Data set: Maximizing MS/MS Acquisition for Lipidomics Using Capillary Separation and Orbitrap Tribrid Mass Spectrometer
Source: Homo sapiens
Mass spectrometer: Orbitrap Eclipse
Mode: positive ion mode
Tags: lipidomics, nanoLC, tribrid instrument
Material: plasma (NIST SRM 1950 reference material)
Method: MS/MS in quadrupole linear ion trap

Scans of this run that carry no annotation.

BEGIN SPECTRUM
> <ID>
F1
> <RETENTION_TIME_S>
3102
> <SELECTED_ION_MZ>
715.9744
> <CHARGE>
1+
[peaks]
pk 468.8120 1000
pk 426.8000 966
pk 384.7600 880
pk 510.8600 539
pk 511.1700 465
pk 514.8840 427
pk 605.8981 411
pk 483.7691 401
pk 578.8621 397
pk 542.8580 363
pk 356.6890 356
pk 521.9011 344
pk 441.7591 315
pk 400.6790 253
pk 399.7090 237
pk 592.0370 221
pk 563.9310 184
pk 526.9890 178
END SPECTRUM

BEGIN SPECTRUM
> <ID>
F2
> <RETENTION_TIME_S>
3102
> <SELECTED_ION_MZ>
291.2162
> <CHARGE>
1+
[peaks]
pk 121.0630 1000
pk 197.1150 630
pk 56.9180 438
pk 105.0680 327
pk 122.9940 189
pk 58.9801 163
pk 273.3430 110
pk 95.0820 109
pk 163.0180 107
pk 249.0780 95
pk 83.0311 91
pk 217.1410 86
pk 106.9920 84
pk 195.0691 80
pk 133.0691 63
pk 235.1200 62
pk 230.7370 62
pk 89.0370 53
END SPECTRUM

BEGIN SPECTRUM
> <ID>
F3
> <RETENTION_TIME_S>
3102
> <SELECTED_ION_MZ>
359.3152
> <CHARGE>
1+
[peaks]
pk 98.9861 1000
pk 100.0350 436
pk 270.1510 171
pk 341.2310 108
pk 226.1471 80
pk 54.9740 66
pk 56.9870 58
pk 71.0960 58
pk 96.9530 53
pk 81.0110 51
pk 109.0990 50
pk 72.9890 46
pk 83.0150 38
pk 95.1260 37
pk 225.1770 35
pk 91.1270 32
pk 85.0270 26
pk 55.9590 25
END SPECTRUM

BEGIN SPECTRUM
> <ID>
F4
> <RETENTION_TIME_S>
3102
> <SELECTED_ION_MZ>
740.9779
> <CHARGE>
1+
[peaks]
pk 184.0190 1000
pk 618.0710 586
pk 535.8500 574
pk 536.1760 522
pk 508.9171 373
pk 494.0170 314
pk 617.6111 306
pk 102.1260 294
pk 451.7231 206
pk 535.3050 198
pk 562.2870 170
pk 424.8640 161
pk 508.0361 149
pk 84.9650 138
pk 509.3250 136
pk 522.7750 132
pk 605.4901 125
pk 221.1230 121
END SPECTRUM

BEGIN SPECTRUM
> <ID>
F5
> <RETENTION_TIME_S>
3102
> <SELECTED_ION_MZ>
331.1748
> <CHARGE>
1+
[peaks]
pk 98.9670 1000
pk 56.9630 128
pk 54.9571 100
pk 70.9870 98
pk 69.0960 92
pk 271.1530 90
pk 91.0180 82
pk 117.0530 76
pk 72.9280 74
pk 85.0991 73
pk 81.0130 70
pk 177.1150 67
pk 148.9090 66
pk 95.0520 66
pk 229.1810 64
pk 108.1290 63
pk 92.0680 60
pk 313.3900 56
END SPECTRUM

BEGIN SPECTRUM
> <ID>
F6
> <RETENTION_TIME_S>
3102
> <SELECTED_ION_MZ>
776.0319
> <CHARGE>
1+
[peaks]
pk 102.1370 1000
pk 513.9430 709
pk 545.8340 670
pk 718.9460 577
pk 470.8831 540
pk 549.9220 530
pk 483.0211 518
pk 585.8641 474
pk 582.1620 460
pk 513.1870 423
pk 387.8040 384
pk 427.9061 383
pk 517.8260 356
pk 523.1400 348
pk 466.2371 341
pk 493.2630 335
pk 445.9450 332
pk 529.0421 320
END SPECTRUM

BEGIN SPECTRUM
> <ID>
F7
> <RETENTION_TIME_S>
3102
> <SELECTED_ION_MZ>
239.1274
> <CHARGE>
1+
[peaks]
pk 221.0621 1000
pk 102.0721 918
pk 91.0561 736
pk 72.9621 336
pk 89.0830 300
pk 56.9421 249
pk 105.0230 241
pk 95.1030 166
pk 109.1470 155
pk 119.1101 121
pk 80.9450 113
pk 83.0790 107
pk 58.9520 107
pk 123.1280 102
pk 164.9720 98
pk 148.9110 76
pk 54.9490 69
pk 154.9330 65
END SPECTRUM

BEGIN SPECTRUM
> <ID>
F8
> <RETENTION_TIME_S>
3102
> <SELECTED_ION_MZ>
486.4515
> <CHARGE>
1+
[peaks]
pk 88.1060 1000
pk 102.1201 649
pk 59.9550 276
pk 103.0961 208
pk 402.3751 128
pk 402.8051 111
pk 183.9040 104
pk 358.3660 97
pk 203.2510 94
pk 207.7801 91
pk 358.8921 89
pk 386.4321 89
pk 100.9460 87
pk 205.0760 82
pk 165.1281 78
pk 188.9630 76
pk 468.2801 75
pk 294.2930 74
END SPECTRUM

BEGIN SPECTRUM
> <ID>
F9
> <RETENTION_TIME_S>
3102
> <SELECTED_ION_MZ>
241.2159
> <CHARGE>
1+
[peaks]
pk 56.9811 1000
pk 54.9280 868
pk 69.0480 804
pk 104.9171 790
pk 82.9770 779
pk 102.0230 661
pk 223.1810 611
pk 93.0891 592
pk 70.9810 545
pk 184.9761 522
pk 97.0130 520
pk 181.0301 486
pk 81.0490 437
pk 111.0331 420
pk 159.0011 413
pk 91.0030 361
pk 108.9910 340
pk 121.0700 330
END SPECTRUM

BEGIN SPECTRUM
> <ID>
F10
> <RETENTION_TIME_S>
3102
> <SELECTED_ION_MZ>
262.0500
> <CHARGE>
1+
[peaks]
pk 177.9150 1000
pk 99.0840 397
pk 160.0260 381
pk 158.8870 236
pk 234.0951 120
pk 68.9090 108
pk 149.0521 97
pk 174.1540 94
pk 205.9030 89
pk 224.2720 77
pk 171.9131 75
pk 232.0080 72
pk 99.9991 69
pk 217.9151 67
pk 190.0181 62
pk 173.8220 62
pk 120.0500 61
pk 59.0270 60
END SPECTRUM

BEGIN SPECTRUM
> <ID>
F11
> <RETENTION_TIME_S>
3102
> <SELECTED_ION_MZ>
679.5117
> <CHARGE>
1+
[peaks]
pk 661.7110 1000
pk 435.2460 846
pk 436.1430 500
pk 661.3610 446
pk 184.0630 397
pk 555.8801 345
pk 513.7961 326
pk 435.6720 315
pk 336.2891 310
pk 601.4330 295
pk 258.3121 291
pk 567.0070 291
pk 662.1980 286
pk 562.5570 267
pk 138.9501 258
pk 554.7890 256
pk 595.7010 247
pk 209.1610 226
END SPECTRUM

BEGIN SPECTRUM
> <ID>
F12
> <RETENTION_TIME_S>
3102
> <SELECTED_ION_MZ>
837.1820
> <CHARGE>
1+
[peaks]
pk 102.0851 1000
pk 184.1280 678
pk 551.9841 492
pk 478.1451 299
pk 524.7371 279
pk 440.9250 254
pk 583.9720 239
pk 108.9620 232
pk 509.9370 230
pk 819.9840 171
pk 467.9181 155
pk 596.0941 151
pk 635.4260 128
pk 399.2810 120
pk 523.8521 119
pk 383.7190 104
pk 425.6910 100
pk 425.0210 97
END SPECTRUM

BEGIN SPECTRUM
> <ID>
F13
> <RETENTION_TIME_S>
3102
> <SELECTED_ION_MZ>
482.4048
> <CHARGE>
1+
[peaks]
pk 89.0110 1000
pk 133.1460 960
pk 283.2241 873
pk 142.0260 492
pk 85.1160 448
pk 184.1371 419
pk 370.9980 343
pk 353.8000 309
pk 354.8091 300
pk 100.0331 281
pk 176.9820 278
pk 398.8591 268
pk 447.3360 231
pk 355.7300 225
pk 284.9660 217
pk 465.3880 213
pk 101.0391 211
pk 157.1990 198
END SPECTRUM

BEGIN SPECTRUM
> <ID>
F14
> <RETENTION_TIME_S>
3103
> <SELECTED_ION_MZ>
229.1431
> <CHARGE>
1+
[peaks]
pk 100.0571 1000
pk 68.9731 173
pk 114.0900 165
pk 83.0940 100
pk 54.9921 93
pk 151.0021 76
pk 88.0780 66
pk 108.0840 59
pk 97.0400 53
pk 95.0871 46
pk 101.0681 42
pk 56.9630 42
pk 73.0320 38
pk 141.9911 36
pk 99.0271 33
pk 67.0400 32
pk 118.9330 30
pk 211.0450 29
END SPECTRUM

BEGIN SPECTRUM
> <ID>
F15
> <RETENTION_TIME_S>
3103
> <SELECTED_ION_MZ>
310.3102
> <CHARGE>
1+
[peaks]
pk 101.0971 1000
pk 58.9600 524
pk 83.1091 360
pk 97.0360 297
pk 56.9440 260
pk 69.0420 205
pk 265.2291 156
pk 123.0520 153
pk 111.1230 142
pk 148.9951 141
pk 70.9500 138
pk 95.0510 132
pk 180.9830 117
pk 88.1000 110
pk 59.9760 103
pk 275.2541 98
pk 121.0331 91
pk 293.2050 85
END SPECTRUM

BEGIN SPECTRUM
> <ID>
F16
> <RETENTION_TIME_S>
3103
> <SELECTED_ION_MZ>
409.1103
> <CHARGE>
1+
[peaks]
pk 270.9901 1000
pk 228.9590 402
pk 354.9111 360
pk 97.1251 257
pk 381.3080 238
pk 101.0721 224
pk 391.1781 189
pk 123.1270 162
pk 352.7350 161
pk 192.9880 149
pk 352.4030 146
pk 242.8620 144
pk 378.9730 130
pk 82.9430 128
pk 111.0961 124
pk 168.0841 123
pk 124.0960 121
pk 280.1160 115
END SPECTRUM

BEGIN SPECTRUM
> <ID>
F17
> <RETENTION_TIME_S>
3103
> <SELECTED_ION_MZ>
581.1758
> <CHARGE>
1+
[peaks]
pk 381.8490 1000
pk 423.8200 990
pk 412.0020 638
pk 197.0210 624
pk 507.8330 537
pk 465.7570 444
pk 396.8220 296
pk 411.0581 282
pk 466.0640 201
pk 198.0580 200
pk 539.8960 175
pk 549.9481 160
pk 123.1381 154
pk 353.9641 149
pk 381.3501 138
pk 423.2340 129
pk 228.9230 120
pk 202.0761 112
END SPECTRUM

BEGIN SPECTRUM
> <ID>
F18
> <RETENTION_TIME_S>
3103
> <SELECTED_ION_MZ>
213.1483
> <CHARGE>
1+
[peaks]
pk 69.0220 1000
pk 99.0720 739
pk 54.9540 650
pk 57.0010 459
pk 157.0070 361
pk 82.9310 352
pk 140.9631 334
pk 95.0871 291
pk 96.9570 281
pk 171.1131 267
pk 111.1091 250
pk 126.0721 226
pk 121.0591 225
pk 139.0631 209
pk 71.0371 207
pk 109.1171 179
pk 167.0421 179
pk 67.0760 154
END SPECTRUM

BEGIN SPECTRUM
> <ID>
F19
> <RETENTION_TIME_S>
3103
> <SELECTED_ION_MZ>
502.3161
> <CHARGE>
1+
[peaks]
pk 88.0600 1000
pk 299.0380 454
pk 415.1200 192
pk 89.0731 169
pk 121.0810 155
pk 166.8470 128
pk 344.7390 123
pk 149.0490 107
pk 409.0700 104
pk 73.0260 101
pk 133.0781 77
pk 485.3610 76
pk 326.8430 69
pk 102.0031 68
pk 91.0020 59
pk 359.3300 56
pk 224.9431 54
pk 298.6810 51
END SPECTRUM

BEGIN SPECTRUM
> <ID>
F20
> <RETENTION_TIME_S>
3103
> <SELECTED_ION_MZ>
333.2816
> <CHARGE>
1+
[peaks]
pk 197.0840 1000
pk 99.0500 550
pk 149.0670 516
pk 315.3111 512
pk 95.0221 368
pk 97.0140 345
pk 132.9380 297
pk 146.9450 293
pk 56.9480 274
pk 70.9610 270
pk 121.1321 267
pk 163.1260 217
pk 151.0920 206
pk 81.0190 199
pk 199.0550 190
pk 273.1360 181
pk 161.0601 176
pk 137.0640 172
END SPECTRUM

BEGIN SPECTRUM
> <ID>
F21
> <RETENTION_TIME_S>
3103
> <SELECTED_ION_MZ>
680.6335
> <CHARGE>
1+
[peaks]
pk 662.5560 1000
pk 607.5231 986
pk 663.4420 723
pk 551.1970 643
pk 495.3750 631
pk 551.5240 534
pk 556.8831 288
pk 388.7880 276
pk 512.2190 274
pk 530.0590 229
pk 472.7630 204
pk 102.1220 203
pk 446.0390 193
pk 607.1040 187
pk 430.9560 182
pk 528.9920 176
pk 514.9640 173
pk 550.8450 157
END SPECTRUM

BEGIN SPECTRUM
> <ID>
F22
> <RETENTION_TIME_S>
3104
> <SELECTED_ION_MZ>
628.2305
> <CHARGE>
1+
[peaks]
pk 223.0881 1000
pk 224.9830 754
pk 241.1410 662
pk 226.9370 488
pk 301.0031 432
pk 220.9991 423
pk 371.0610 417
pk 342.1870 407
pk 133.0791 403
pk 296.9150 351
pk 370.7590 340
pk 148.9861 304
pk 72.9460 302
pk 242.0741 287
pk 221.9721 273
pk 91.0571 255
pk 313.9820 251
pk 253.2701 246
END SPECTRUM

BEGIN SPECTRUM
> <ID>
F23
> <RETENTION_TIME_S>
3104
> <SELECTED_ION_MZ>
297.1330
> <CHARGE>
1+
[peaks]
pk 226.9570 1000
pk 225.0961 373
pk 90.9930 363
pk 73.0440 271
pk 56.9110 237
pk 226.0430 213
pk 54.8920 183
pk 229.0050 160
pk 282.9320 137
pk 111.1241 115
pk 71.0320 106
pk 69.0350 100
pk 93.0351 99
pk 75.0080 95
pk 83.1170 85
pk 85.0041 76
pk 280.8550 72
pk 95.0810 66
END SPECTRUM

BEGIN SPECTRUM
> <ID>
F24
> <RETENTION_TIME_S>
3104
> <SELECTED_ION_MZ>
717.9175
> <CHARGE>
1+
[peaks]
pk 88.0390 1000
pk 525.8090 437
pk 184.1430 301
pk 553.8831 248
pk 498.0031 240
pk 430.9160 192
pk 481.8160 187
pk 568.1291 158
pk 702.9270 153
pk 401.9280 142
pk 426.9420 141
pk 509.9831 133
pk 444.3151 127
pk 567.0310 120
pk 399.9720 118
pk 358.8520 112
pk 443.6741 108
pk 597.0450 107
END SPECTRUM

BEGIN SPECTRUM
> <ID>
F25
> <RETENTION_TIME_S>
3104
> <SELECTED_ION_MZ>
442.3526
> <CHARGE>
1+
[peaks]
pk 88.0960 1000
pk 99.0970 371
pk 59.0501 188
pk 353.1320 163
pk 100.0550 160
pk 356.8221 118
pk 372.2111 103
pk 372.7570 99
pk 117.1021 56
pk 358.8340 54
pk 170.9700 48
pk 84.9561 44
pk 400.7531 44
pk 143.1711 42
pk 371.2991 40
pk 407.2450 39
pk 60.0370 38
pk 251.1860 32
END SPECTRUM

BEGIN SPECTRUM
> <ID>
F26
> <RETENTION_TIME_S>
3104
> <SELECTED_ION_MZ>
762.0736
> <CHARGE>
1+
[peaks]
pk 102.1080 1000
pk 184.0030 273
pk 88.1221 226
pk 184.9941 204
pk 314.2590 133
pk 360.9560 116
pk 362.8910 109
pk 591.1000 104
pk 357.1151 103
pk 301.1350 102
pk 656.7070 82
pk 298.9380 77
pk 557.3801 77
pk 529.6070 76
pk 488.8630 74
pk 302.7130 72
pk 284.9141 70
pk 355.7370 66
END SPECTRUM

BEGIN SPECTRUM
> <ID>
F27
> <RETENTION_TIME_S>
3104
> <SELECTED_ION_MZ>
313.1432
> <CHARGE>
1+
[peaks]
pk 139.1431 1000
pk 91.1240 921
pk 203.0921 873
pk 148.9960 821
pk 121.1110 682
pk 92.0370 525
pk 56.9680 523
pk 54.9170 507
pk 80.9990 484
pk 226.1270 481
pk 185.1320 446
pk 70.9700 386
pk 226.9780 348
pk 225.0570 315
pk 151.0690 284
pk 97.1230 274
pk 111.1370 233
pk 93.0120 226
END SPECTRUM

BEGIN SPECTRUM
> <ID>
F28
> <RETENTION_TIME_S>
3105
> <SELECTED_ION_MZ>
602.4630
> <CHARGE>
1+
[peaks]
pk 102.0721 1000
pk 83.0780 176
pk 454.8681 168
pk 80.9970 148
pk 469.7711 148
pk 264.2540 122
pk 511.9630 120
pk 109.1281 105
pk 427.7760 101
pk 452.0110 97
pk 567.6750 89
pk 562.3580 89
pk 68.9810 85
pk 135.0071 84
pk 445.7590 84
pk 384.8860 84
pk 111.0951 79
pk 496.9940 72
END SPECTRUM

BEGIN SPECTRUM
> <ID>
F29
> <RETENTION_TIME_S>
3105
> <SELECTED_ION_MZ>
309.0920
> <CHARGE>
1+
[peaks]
pk 58.9320 1000
pk 123.0010 238
pk 56.9221 152
pk 117.0970 80
pk 212.8240 50
pk 101.0680 44
pk 248.9771 41
pk 97.1060 33
pk 291.0771 32
pk 109.1090 31
pk 193.0301 31
pk 115.0341 30
pk 137.0420 21
pk 161.0230 20
pk 134.9721 20
pk 211.0761 20
pk 158.9250 17
pk 174.9640 17
END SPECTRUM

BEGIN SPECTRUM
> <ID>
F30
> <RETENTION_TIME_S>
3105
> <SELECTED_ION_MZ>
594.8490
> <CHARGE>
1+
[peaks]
pk 356.6571 1000
pk 400.8361 788
pk 512.7690 578
pk 443.6990 552
pk 428.7530 529
pk 485.9521 510
pk 386.8240 449
pk 121.0751 348
pk 470.8061 345
pk 552.2500 239
pk 409.2630 232
pk 400.4870 225
pk 553.3190 214
pk 384.9870 212
pk 443.0700 212
pk 452.9051 204
pk 454.9061 202
pk 484.9770 187
END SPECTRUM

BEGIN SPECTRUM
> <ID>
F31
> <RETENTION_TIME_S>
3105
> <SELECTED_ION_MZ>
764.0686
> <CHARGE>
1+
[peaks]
pk 102.0790 1000
pk 88.0040 439
pk 583.0801 164
pk 103.0981 163
pk 184.0351 133
pk 661.2740 96
pk 341.1021 90
pk 749.2350 81
pk 483.8760 75
pk 118.0171 69
pk 532.7980 62
pk 476.6730 62
pk 550.9530 58
pk 523.7760 57
pk 677.7660 56
pk 665.1670 56
pk 512.7360 55
pk 499.3040 53
END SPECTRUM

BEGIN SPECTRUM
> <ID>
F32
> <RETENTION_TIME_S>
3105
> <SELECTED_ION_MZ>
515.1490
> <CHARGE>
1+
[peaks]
pk 88.0950 1000
pk 515.1480 356
pk 89.1251 228
pk 384.7841 193
pk 356.8570 135
pk 102.0401 85
pk 120.9440 68
pk 430.7680 67
pk 403.0450 66
pk 426.8941 59
pk 384.3150 58
pk 421.1130 51
pk 399.4910 47
pk 398.8990 43
pk 388.6780 38
pk 370.7000 33
pk 485.1211 32
pk 497.1431 32
END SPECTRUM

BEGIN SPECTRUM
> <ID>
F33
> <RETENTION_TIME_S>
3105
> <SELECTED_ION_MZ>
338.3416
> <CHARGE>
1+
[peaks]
pk 56.9780 1000
pk 82.9451 439
pk 100.0991 426
pk 71.0380 413
pk 249.2200 401
pk 210.1210 379
pk 221.1570 377
pk 102.0290 357
pk 323.2191 302
pk 165.0960 298
pk 135.0780 283
pk 213.1900 272
pk 209.0771 271
pk 227.2020 252
pk 54.9681 233
pk 277.1340 228
pk 182.1721 224
pk 69.0010 212
END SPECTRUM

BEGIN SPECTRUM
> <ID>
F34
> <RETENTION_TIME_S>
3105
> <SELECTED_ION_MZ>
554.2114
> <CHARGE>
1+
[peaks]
pk 385.7370 1000
pk 427.7940 522
pk 469.7740 522
pk 357.9320 183
pk 511.9450 150
pk 453.4590 113
pk 426.8850 104
pk 357.0331 95
pk 355.0320 94
pk 241.0670 91
pk 102.1170 75
pk 426.4430 54
pk 303.1030 52
pk 385.0610 52
pk 148.9560 51
pk 298.9980 46
pk 355.3690 41
pk 238.8440 40
END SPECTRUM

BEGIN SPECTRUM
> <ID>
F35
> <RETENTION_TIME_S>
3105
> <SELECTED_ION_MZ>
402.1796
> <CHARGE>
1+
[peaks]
pk 99.0790 1000
pk 226.0320 766
pk 296.1790 590
pk 225.0830 549
pk 222.0430 507
pk 240.0850 431
pk 239.1010 421
pk 300.0001 331
pk 221.0490 319
pk 99.9891 289
pk 171.1540 203
pk 314.1641 187
pk 166.9240 159
pk 148.9741 111
pk 167.9170 106
pk 294.9360 105
pk 91.1160 95
pk 129.0201 94
END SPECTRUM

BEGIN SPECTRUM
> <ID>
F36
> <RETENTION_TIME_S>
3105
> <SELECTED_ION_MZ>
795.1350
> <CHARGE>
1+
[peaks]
pk 102.1120 1000
pk 552.0071 183
pk 583.9431 108
pk 524.8820 55
pk 467.9111 50
pk 584.2980 46
pk 509.9601 40
pk 523.6671 33
pk 425.8200 32
pk 557.0530 29
pk 440.6550 27
pk 423.9711 26
pk 441.8680 25
pk 184.0400 24
pk 123.0331 22
pk 587.7890 21
pk 366.7790 18
pk 651.0720 18
END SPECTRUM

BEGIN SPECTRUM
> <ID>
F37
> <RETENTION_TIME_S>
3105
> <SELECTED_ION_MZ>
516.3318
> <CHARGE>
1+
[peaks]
pk 102.1190 1000
pk 88.0421 260
pk 355.1080 135
pk 119.1130 89
pk 89.0480 89
pk 416.4680 66
pk 327.2220 62
pk 85.0960 42
pk 73.9400 37
pk 421.2320 26
pk 135.1291 25
pk 206.8891 21
pk 456.4060 20
pk 201.9321 17
pk 72.0830 16
pk 147.0901 15
pk 241.1440 15
pk 415.3290 15
END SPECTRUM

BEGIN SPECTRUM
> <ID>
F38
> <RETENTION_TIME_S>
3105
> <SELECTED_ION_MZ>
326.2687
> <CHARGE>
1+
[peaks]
pk 242.0461 1000
pk 121.0731 105
pk 284.0821 82
pk 182.9931 72
pk 117.0571 61
pk 88.0670 58
pk 175.0970 56
pk 56.8901 52
pk 164.9580 34
pk 224.1531 31
pk 83.8971 28
pk 146.9960 27
pk 82.9710 24
pk 239.9280 21
pk 266.2480 20
pk 186.1180 20
pk 72.9880 20
pk 166.0311 20
END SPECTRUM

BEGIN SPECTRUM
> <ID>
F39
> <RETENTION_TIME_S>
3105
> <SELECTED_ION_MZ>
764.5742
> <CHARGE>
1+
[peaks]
pk 184.0511 1000
pk 102.1150 480
pk 264.2280 114
pk 252.1510 76
pk 679.7260 75
pk 625.6421 67
pk 103.0950 57
pk 400.4090 50
pk 97.0220 44
pk 723.3530 42
pk 679.4260 37
pk 625.3361 37
pk 142.1340 36
pk 115.0580 33
pk 726.7450 33
pk 526.4760 32
pk 748.9120 32
pk 513.2150 31
END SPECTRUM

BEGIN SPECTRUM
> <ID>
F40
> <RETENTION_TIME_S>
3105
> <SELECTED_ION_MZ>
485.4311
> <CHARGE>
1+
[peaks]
pk 102.0961 1000
pk 58.9550 485
pk 374.0250 275
pk 123.1220 206
pk 357.7450 193
pk 100.9790 188
pk 356.6800 134
pk 202.0011 118
pk 285.0991 117
pk 358.1241 116
pk 425.3490 114
pk 379.1020 112
pk 284.2920 111
pk 449.2420 94
pk 302.0850 94
pk 385.4430 91
pk 103.0851 85
pk 105.0790 84
END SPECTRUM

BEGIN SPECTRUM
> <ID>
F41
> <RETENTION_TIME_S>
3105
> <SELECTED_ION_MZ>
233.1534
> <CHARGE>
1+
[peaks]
pk 57.0090 1000
pk 177.1061 708
pk 191.0760 648
pk 145.0390 476
pk 105.0921 438
pk 134.9620 367
pk 162.9940 354
pk 79.0440 309
pk 158.8840 304
pk 149.0790 304
pk 58.9541 286
pk 106.9660 278
pk 121.1040 276
pk 133.0851 275
pk 68.9491 268
pk 81.0280 244
pk 205.1241 236
pk 131.0870 229
END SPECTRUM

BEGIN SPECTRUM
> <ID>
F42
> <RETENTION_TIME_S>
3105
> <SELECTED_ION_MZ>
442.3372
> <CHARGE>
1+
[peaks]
pk 59.0031 1000
pk 98.9670 893
pk 117.1280 329
pk 100.0660 252
pk 353.2320 229
pk 60.0230 202
pk 174.9861 166
pk 56.9340 141
pk 386.7520 121
pk 103.0571 113
pk 400.7680 103
pk 193.2200 102
pk 120.9580 98
pk 70.9470 97
pk 233.1501 96
pk 311.1411 91
pk 373.1360 89
pk 80.9460 83
END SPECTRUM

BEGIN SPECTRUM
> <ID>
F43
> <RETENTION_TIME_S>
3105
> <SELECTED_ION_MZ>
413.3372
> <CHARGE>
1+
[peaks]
pk 102.0841 1000
pk 111.0920 201
pk 357.8580 191
pk 71.0340 186
pk 371.1790 145
pk 56.9730 124
pk 115.0570 120
pk 128.8600 102
pk 385.1490 89
pk 367.1140 86
pk 357.3480 86
pk 101.0050 73
pk 361.2600 68
pk 85.0570 68
pk 121.0020 56
pk 146.9710 56
pk 189.1320 54
pk 355.9090 53
END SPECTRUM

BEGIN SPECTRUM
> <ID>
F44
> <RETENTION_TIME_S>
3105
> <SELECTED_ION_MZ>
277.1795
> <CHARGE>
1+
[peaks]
pk 236.0961 1000
pk 56.9740 442
pk 222.1191 425
pk 160.1891 202
pk 90.9611 175
pk 183.1530 174
pk 157.9440 166
pk 156.9480 163
pk 221.1200 157
pk 102.1250 154
pk 44.9050 154
pk 207.9960 152
pk 134.0301 141
pk 58.0221 135
pk 260.1640 132
pk 70.9370 121
pk 73.1000 116
pk 178.0530 110
END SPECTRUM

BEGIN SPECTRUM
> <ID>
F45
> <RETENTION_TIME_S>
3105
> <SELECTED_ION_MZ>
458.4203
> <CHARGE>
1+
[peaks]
pk 88.0470 1000
pk 102.0920 891
pk 127.0160 394
pk 358.6750 333
pk 203.0881 323
pk 153.1350 282
pk 239.1401 238
pk 73.9600 210
pk 86.9570 149
pk 202.0371 147
pk 326.2551 136
pk 231.0041 125
pk 308.2490 117
pk 314.9610 105
pk 110.9461 94
pk 364.2391 92
pk 398.0540 84
pk 295.0040 76
END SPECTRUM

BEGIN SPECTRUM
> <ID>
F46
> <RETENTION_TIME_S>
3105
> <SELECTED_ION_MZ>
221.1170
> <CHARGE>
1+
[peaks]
pk 72.9231 1000
pk 91.0340 927
pk 92.0560 618
pk 73.9800 543
pk 179.9370 99
pk 87.0360 81
pk 88.0930 68
pk 165.9330 64
pk 162.1650 56
pk 57.0730 55
pk 138.0890 54
pk 208.0320 53
pk 207.0990 43
pk 75.0050 43
pk 93.0710 42
pk 178.0950 36
pk 176.0200 32
pk 60.9191 32
END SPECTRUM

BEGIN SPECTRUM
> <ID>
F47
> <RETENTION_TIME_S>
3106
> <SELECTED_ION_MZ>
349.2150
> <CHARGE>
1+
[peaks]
pk 147.0440 1000
pk 148.9701 367
pk 331.1020 255
pk 121.0661 146
pk 213.1010 132
pk 98.9760 124
pk 115.1131 115
pk 228.9250 104
pk 151.1911 94
pk 119.0530 92
pk 314.3120 89
pk 81.0481 84
pk 74.0401 83
pk 122.9860 79
pk 68.9470 73
pk 59.0201 73
pk 247.1221 72
pk 219.2020 70
END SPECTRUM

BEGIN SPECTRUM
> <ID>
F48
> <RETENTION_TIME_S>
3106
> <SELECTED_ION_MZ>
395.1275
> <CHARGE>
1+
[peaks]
pk 121.0181 1000
pk 197.0840 591
pk 225.1780 516
pk 301.2291 448
pk 317.0771 308
pk 71.0350 283
pk 307.1301 275
pk 300.8930 248
pk 377.3540 240
pk 352.7531 232
pk 294.0250 217
pk 355.0700 211
pk 278.8960 154
pk 235.2940 139
pk 274.0230 138
pk 363.0050 136
pk 335.0150 135
pk 366.4170 124
END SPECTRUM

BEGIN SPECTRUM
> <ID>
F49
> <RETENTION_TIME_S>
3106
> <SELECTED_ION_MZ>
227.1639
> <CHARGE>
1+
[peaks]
pk 54.9781 1000
pk 83.1080 516
pk 73.0290 190
pk 56.9290 27
pk 209.1200 23
pk 121.0800 23
pk 95.0860 20
pk 81.0841 17
pk 120.0401 17
pk 96.9731 14
pk 68.9680 12
pk 110.9701 12
END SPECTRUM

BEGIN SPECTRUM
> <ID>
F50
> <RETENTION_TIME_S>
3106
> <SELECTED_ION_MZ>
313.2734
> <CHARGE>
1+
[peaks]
pk 225.1071 1000
pk 90.9810 887
pk 54.9431 793
pk 81.1031 463
pk 91.9761 448
pk 148.9850 347
pk 149.9850 317
pk 99.0480 94
pk 226.0480 81
pk 56.9730 64
pk 79.0990 47
pk 152.9180 27
pk 73.0630 22
pk 100.1330 22
pk 224.1550 16
pk 106.9880 15
pk 83.0350 14
pk 123.1000 14
END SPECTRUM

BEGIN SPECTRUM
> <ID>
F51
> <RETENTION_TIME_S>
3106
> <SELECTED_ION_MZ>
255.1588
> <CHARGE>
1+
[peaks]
pk 56.9220 1000
pk 83.0381 709
pk 69.0580 665
pk 97.0910 586
pk 142.0780 506
pk 199.1110 498
pk 85.0310 332
pk 81.0120 310
pk 111.0680 306
pk 55.0200 291
pk 71.0670 281
pk 121.0010 256
pk 135.0761 250
pk 113.9930 235
pk 95.0160 235
pk 143.0340 198
pk 109.0340 188
pk 237.0960 182
END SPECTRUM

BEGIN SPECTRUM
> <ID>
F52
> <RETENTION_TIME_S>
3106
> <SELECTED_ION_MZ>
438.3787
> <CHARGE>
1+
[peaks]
pk 133.0440 1000
pk 89.0260 655
pk 239.1480 579
pk 102.0630 474
pk 368.9430 241
pk 207.1660 225
pk 101.1170 221
pk 88.0070 210
pk 284.2240 199
pk 255.0020 191
pk 421.3971 176
pk 259.9491 157
pk 123.1521 157
pk 163.1460 151
pk 226.8700 151
pk 420.3080 146
pk 330.1920 145
pk 85.1000 138
END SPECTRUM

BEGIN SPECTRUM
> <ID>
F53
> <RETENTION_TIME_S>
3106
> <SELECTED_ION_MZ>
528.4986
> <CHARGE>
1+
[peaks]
pk 102.1200 1000
pk 103.0810 212
pk 184.0280 177
pk 104.0760 125
pk 511.4560 61
pk 399.8801 17
pk 84.9930 17
pk 403.9651 13
pk 88.9390 13
pk 228.2040 12
pk 359.8770 11
pk 329.2790 11
pk 86.0420 11
pk 403.3690 10
END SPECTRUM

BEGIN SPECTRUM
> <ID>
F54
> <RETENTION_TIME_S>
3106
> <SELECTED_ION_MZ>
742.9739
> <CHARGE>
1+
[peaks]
pk 537.9650 1000
pk 510.8640 683
pk 619.9160 665
pk 495.9280 392
pk 468.6590 277
pk 411.8780 260
pk 426.6721 225
pk 454.1071 209
pk 525.0010 170
pk 577.9810 161
pk 536.9040 119
pk 383.7461 118
pk 183.9600 115
pk 355.9240 104
pk 483.9411 103
pk 620.3120 96
pk 537.6080 75
pk 528.6201 72
END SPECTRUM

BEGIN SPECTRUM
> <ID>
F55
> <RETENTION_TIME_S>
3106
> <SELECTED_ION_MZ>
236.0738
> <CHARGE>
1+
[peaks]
pk 219.1310 1000
pk 140.9710 679
pk 56.9410 662
pk 180.0320 644
pk 95.1001 476
pk 179.0470 408
pk 57.9481 397
pk 59.0671 200
pk 76.9720 177
pk 194.1300 153
pk 158.9440 138
pk 217.9400 104
pk 135.0831 103
pk 208.0110 89
pk 171.9810 80
pk 88.9170 76
pk 107.0511 71
pk 101.0691 59
END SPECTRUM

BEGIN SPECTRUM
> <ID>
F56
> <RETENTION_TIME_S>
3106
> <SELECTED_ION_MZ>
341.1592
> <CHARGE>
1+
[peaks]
pk 99.0881 1000
pk 73.1051 929
pk 91.0250 818
pk 325.0450 358
pk 57.0391 169
pk 54.9370 151
pk 71.0200 109
pk 96.9761 72
pk 102.0970 58
pk 81.0381 51
pk 83.1110 48
pk 285.1410 47
pk 109.1470 40
pk 69.0240 36
pk 92.9220 35
pk 299.0031 32
pk 75.0370 30
pk 67.0920 24
END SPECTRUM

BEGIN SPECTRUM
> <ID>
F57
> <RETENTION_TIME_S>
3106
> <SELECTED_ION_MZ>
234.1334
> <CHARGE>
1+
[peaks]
pk 217.0870 1000
pk 173.0760 975
pk 111.0000 675
pk 155.0700 675
pk 44.9140 222
pk 54.9940 163
pk 82.9481 160
pk 89.0900 130
pk 199.1230 120
pk 56.9581 90
pk 101.1181 88
pk 147.0190 86
pk 58.9820 84
pk 99.0000 81
pk 70.9880 78
pk 42.9170 74
pk 174.1500 61
pk 122.1150 53
END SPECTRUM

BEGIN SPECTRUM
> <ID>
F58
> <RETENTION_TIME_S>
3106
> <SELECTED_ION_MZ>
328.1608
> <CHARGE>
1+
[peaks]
pk 239.0701 1000
pk 221.0330 715
pk 224.9410 284
pk 98.9510 166
pk 72.9461 62
pk 91.0890 58
pk 56.9350 50
pk 88.0991 50
pk 85.0670 37
pk 70.9080 35
pk 90.0510 33
pk 251.2431 32
pk 250.7930 30
pk 229.0850 30
pk 238.0070 30
pk 243.1830 29
pk 227.2290 27
pk 195.2451 25
END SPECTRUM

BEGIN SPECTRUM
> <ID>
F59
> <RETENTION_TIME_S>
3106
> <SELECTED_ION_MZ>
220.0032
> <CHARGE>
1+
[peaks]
pk 96.0590 1000
pk 95.1100 936
pk 177.9170 761
pk 141.9570 431
pk 140.8940 254
pk 104.9560 206
pk 158.9460 200
pk 204.1980 198
pk 159.9970 198
pk 105.9780 170
pk 174.0811 150
pk 205.0450 130
pk 77.0120 120
pk 114.9291 114
pk 189.8600 97
pk 163.1091 83
pk 56.9990 77
pk 132.0530 77
END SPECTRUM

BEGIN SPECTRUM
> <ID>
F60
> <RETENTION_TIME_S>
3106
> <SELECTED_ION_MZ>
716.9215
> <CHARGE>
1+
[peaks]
pk 427.7140 1000
pk 511.9861 920
pk 484.8770 711
pk 385.6650 612
pk 592.9030 586
pk 606.9600 574
pk 564.9490 528
pk 469.7070 496
pk 468.8450 454
pk 494.7300 446
pk 543.8710 436
pk 515.7690 422
pk 399.6630 391
pk 400.9191 389
pk 428.1441 330
pk 522.6151 328
pk 426.6740 318
pk 483.6781 292
END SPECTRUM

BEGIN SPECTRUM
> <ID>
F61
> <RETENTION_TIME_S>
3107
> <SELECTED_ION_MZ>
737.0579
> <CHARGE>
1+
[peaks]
pk 102.0641 1000
pk 552.9850 833
pk 525.8510 390
pk 510.8081 312
pk 384.8570 292
pk 468.6871 292
pk 584.8890 246
pk 658.9370 236
pk 426.7140 204
pk 483.7570 160
pk 74.0530 153
pk 88.0610 147
pk 427.1040 139
pk 400.1511 134
pk 103.1010 119
pk 576.0991 118
pk 482.9730 105
pk 441.8291 94
END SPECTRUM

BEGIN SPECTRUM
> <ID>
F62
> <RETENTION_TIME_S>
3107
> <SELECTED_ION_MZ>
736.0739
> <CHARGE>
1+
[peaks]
pk 102.1070 1000
pk 88.0580 347
pk 551.9390 265
pk 509.9440 108
pk 73.9680 90
pk 524.9971 73
pk 425.6960 68
pk 467.5090 65
pk 584.0750 62
pk 398.7331 57
pk 482.8570 53
pk 638.5781 48
pk 657.9630 48
pk 527.9340 48
pk 509.5251 46
pk 399.4371 46
pk 524.0780 40
pk 383.7991 37
END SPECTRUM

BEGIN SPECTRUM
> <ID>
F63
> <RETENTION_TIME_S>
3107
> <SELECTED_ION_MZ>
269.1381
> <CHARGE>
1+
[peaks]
pk 99.0340 1000
pk 56.9460 802
pk 100.0870 507
pk 54.9700 399
pk 71.0940 364
pk 157.9870 261
pk 95.1150 121
pk 228.1331 114
pk 103.0320 102
pk 57.9610 100
pk 145.9341 95
pk 109.0561 82
pk 92.9141 78
pk 58.9690 73
pk 168.0691 66
pk 159.0451 64
pk 85.0700 62
pk 124.8930 59
END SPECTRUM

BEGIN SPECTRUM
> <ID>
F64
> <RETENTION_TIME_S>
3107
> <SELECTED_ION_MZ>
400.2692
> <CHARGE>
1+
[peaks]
pk 88.0770 1000
pk 249.2950 152
pk 277.1770 144
pk 267.1210 121
pk 71.0770 120
pk 146.9990 111
pk 221.1770 103
pk 101.1160 90
pk 295.0741 75
pk 198.7790 68
pk 372.6990 51
pk 199.1070 51
pk 102.0800 49
pk 82.9760 46
pk 130.0770 42
pk 300.2790 41
pk 230.7770 39
pk 129.0190 39
END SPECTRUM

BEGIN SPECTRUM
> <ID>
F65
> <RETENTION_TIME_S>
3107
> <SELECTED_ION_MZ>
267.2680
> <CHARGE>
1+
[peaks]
pk 56.9651 1000
pk 109.0351 310
pk 95.1170 274
pk 99.0411 248
pk 69.0321 243
pk 149.0550 223
pk 122.9910 195
pk 137.1630 194
pk 147.0861 167
pk 192.9931 165
pk 151.1210 162
pk 119.0261 160
pk 133.0520 160
pk 71.0290 156
pk 101.1180 140
pk 81.0490 137
pk 249.1690 136
pk 225.1530 136
END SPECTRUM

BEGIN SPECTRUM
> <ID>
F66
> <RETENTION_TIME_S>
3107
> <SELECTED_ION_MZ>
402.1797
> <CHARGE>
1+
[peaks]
pk 149.0090 1000
pk 226.8550 907
pk 226.1840 857
pk 224.1350 615
pk 298.0481 528
pk 227.8940 523
pk 102.0731 520
pk 242.0130 490
pk 296.8391 485
pk 223.1190 472
pk 239.0341 417
pk 240.1821 368
pk 221.9770 354
pk 296.1371 326
pk 300.8711 310
pk 56.9401 292
pk 241.0120 282
pk 201.9881 218
END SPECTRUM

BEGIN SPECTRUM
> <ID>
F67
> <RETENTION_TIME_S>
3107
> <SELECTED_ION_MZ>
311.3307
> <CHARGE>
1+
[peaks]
pk 239.0150 1000
pk 221.0220 905
pk 225.0081 452
pk 91.0321 222
pk 73.0041 202
pk 56.9991 110
pk 227.0450 63
pk 83.0551 55
pk 111.1090 49
pk 69.0220 48
pk 71.0220 32
pk 85.0761 30
pk 101.0231 25
pk 135.0690 23
pk 162.9770 23
pk 97.0690 23
pk 101.9601 21
pk 54.9230 19
END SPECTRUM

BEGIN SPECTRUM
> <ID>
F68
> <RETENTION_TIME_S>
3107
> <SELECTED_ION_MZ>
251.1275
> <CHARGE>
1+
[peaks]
pk 59.0201 1000
pk 148.9880 266
pk 98.9930 261
pk 56.9340 152
pk 94.9890 130
pk 233.1320 118
pk 153.0620 102
pk 120.0350 71
pk 117.0160 59
pk 191.1640 55
pk 162.9930 39
pk 121.1180 32
pk 81.0170 31
pk 194.9610 30
pk 109.0970 29
pk 177.0791 25
pk 209.1101 25
pk 137.1710 24
END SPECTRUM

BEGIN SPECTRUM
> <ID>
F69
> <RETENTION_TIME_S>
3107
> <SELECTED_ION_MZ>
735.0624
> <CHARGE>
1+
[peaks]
pk 102.1390 1000
pk 550.9750 557
pk 523.9300 294
pk 88.0800 246
pk 382.7740 215
pk 508.8520 209
pk 74.0921 195
pk 656.8730 163
pk 582.8620 155
pk 509.3330 145
pk 184.1380 115
pk 530.0031 100
pk 424.4820 88
pk 398.9320 82
pk 398.1271 78
pk 103.0370 76
pk 285.2670 75
pk 466.8610 74
END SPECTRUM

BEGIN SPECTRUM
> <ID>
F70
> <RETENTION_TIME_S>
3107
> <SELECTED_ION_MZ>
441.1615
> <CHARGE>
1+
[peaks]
pk 88.1210 1000
pk 99.0810 365
pk 102.0810 272
pk 357.7820 219
pk 399.7350 191
pk 371.9550 173
pk 353.0461 162
pk 355.7600 153
pk 99.9580 111
pk 116.9721 100
pk 56.9710 94
pk 175.2070 88
pk 71.0151 79
pk 356.9090 76
pk 400.1090 71
pk 177.0831 60
pk 304.9020 53
pk 115.0350 46
END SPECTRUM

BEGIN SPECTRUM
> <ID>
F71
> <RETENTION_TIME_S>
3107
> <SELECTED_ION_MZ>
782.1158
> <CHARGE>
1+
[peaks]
pk 184.0350 1000
pk 552.9380 236
pk 510.8820 68
pk 584.8361 59
pk 525.8710 51
pk 426.7720 42
pk 585.1510 41
pk 599.5270 40
pk 557.7850 35
pk 384.8300 35
pk 468.7170 26
pk 356.6520 19
pk 484.8780 18
pk 589.1000 18
pk 124.9921 17
pk 553.5000 16
pk 400.6790 14
pk 483.5230 12
END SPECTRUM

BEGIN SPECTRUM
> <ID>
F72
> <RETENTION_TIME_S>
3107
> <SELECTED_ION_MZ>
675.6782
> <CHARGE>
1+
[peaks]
pk 552.0150 1000
pk 467.8190 865
pk 369.3350 846
pk 509.9500 743
pk 425.7501 635
pk 524.8750 433
pk 383.9741 401
pk 184.0650 311
pk 482.8100 300
pk 398.9780 158
pk 355.7061 152
pk 584.0701 113
pk 356.0650 106
pk 399.8690 104
pk 161.1811 103
pk 382.7970 102
pk 233.2311 101
pk 397.7171 93
END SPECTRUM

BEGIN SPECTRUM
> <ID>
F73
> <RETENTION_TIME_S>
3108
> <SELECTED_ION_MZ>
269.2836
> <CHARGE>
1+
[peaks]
pk 99.0611 1000
pk 54.9660 339
pk 56.9310 103
pk 81.0720 57
pk 97.1180 51
pk 69.0920 49
pk 83.0780 45
pk 70.9640 36
pk 213.0610 35
pk 109.0181 27
pk 241.0350 26
pk 85.0570 26
pk 95.1000 25
pk 195.1001 23
pk 125.1490 22
pk 251.1180 18
pk 251.9721 16
pk 93.0520 15
END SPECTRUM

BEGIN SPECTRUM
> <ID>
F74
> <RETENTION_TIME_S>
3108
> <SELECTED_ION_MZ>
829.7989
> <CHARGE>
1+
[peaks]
pk 570.6050 1000
pk 523.5170 386
pk 183.9800 332
pk 95.1320 72
pk 225.1820 42
pk 770.3130 38
pk 254.0550 38
pk 553.2000 36
pk 646.2530 32
pk 85.0630 31
pk 86.0301 31
pk 109.1490 28
pk 427.6650 27
pk 752.0560 25
pk 252.0351 23
pk 125.0541 21
pk 571.6921 21
pk 609.4800 18
END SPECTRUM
